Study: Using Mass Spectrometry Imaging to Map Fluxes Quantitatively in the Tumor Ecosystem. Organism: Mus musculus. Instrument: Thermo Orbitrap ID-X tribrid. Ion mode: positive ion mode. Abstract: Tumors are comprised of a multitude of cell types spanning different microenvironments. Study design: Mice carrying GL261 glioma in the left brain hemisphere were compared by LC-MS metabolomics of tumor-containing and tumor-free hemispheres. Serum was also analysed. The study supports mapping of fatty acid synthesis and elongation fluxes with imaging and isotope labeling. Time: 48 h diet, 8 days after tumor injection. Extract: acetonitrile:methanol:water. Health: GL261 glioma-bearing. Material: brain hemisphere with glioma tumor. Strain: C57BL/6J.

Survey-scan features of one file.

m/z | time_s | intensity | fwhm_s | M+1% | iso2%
130.109 | 672 | 1.6e4 | 20 | - | -
139.123 | 672 | 1.1e4 | 25 | - | -
190.107 | 672 | 1.1e4 | 12 | - | -
152.071 | 672 | 6.4e3 | 25 | - | -
86.060 | 672 | 5.8e3 | 33 | - | -
116.143 | 672 | 5.6e3 | 8 | - | -
235.913 | 672 | 2.8e3 | 137 | - | -
74.096 | 674 | 4.1e4 | 39 | - | -
81.044 | 674 | 1.3e4 | 27 | - | -
104.037 | 674 | 9.9e3 | 27 | - | -
105.045 | 674 | 9.2e3 | 31 | - | -
236.934 | 674 | 6.8e3 | 27 | - | -
354.908 | 674 | 4.6e3 | 125 | - | -
112.076 | 674 | 3.1e3 | 90 | - | -
146.081 | 674 | 2.4e3 | 82 | - | -
102.128 | 676 | 4.2e4 | 23 | - | -
130.159 | 676 | 2.1e4 | 117 | - | -
90.091 | 676 | 1.9e4 | 145 | - | -
145.134 | 676 | 1.7e4 | 43 | - | -
104.107 | 676 | 1.4e4 | 8 | - | -
100.112 | 676 | 8.1e3 | 31 | - | -
110.071 | 676 | 7.5e3 | 19 | - | -
99.055 | 676 | 7.0e3 | 25 | - | -
72.081 | 676 | 7.0e3 | 10 | - | -
130.050 | 676 | 5.5e3 | 127 | - | -
151.061 | 676 | 3.6e3 | 27 | - | -
147.076 | 676 | 2.7e3 | 43 | - | -
115.087 | 677 | 1.2e4 | 55 | - | -
112.050 | 677 | 1.0e4 | 14 | - | -
163.133 | 677 | 4.7e3 | 23 | - | -
111.055 | 677 | 4.6e3 | 10 | - | -
128.071 | 677 | 4.5e3 | 121 | - | -
97.991 | 677 | 4.5e3 | 21 | - | -
193.143 | 677 | 2.3e3 | 41 | - | -
116.071 | 679 | 6.5e3 | 37 | - | -
112.087 | 679 | 2.5e3 | 25 | - | -
146.980 | 681 | 4.7e4 | 136 | - | -
81.045 | 681 | 4.5e4 | 31 | - | -
416.873 | 681 | 3.0e4 | 234 | - | -
138.091 | 681 | 2.2e4 | 119 | - | -
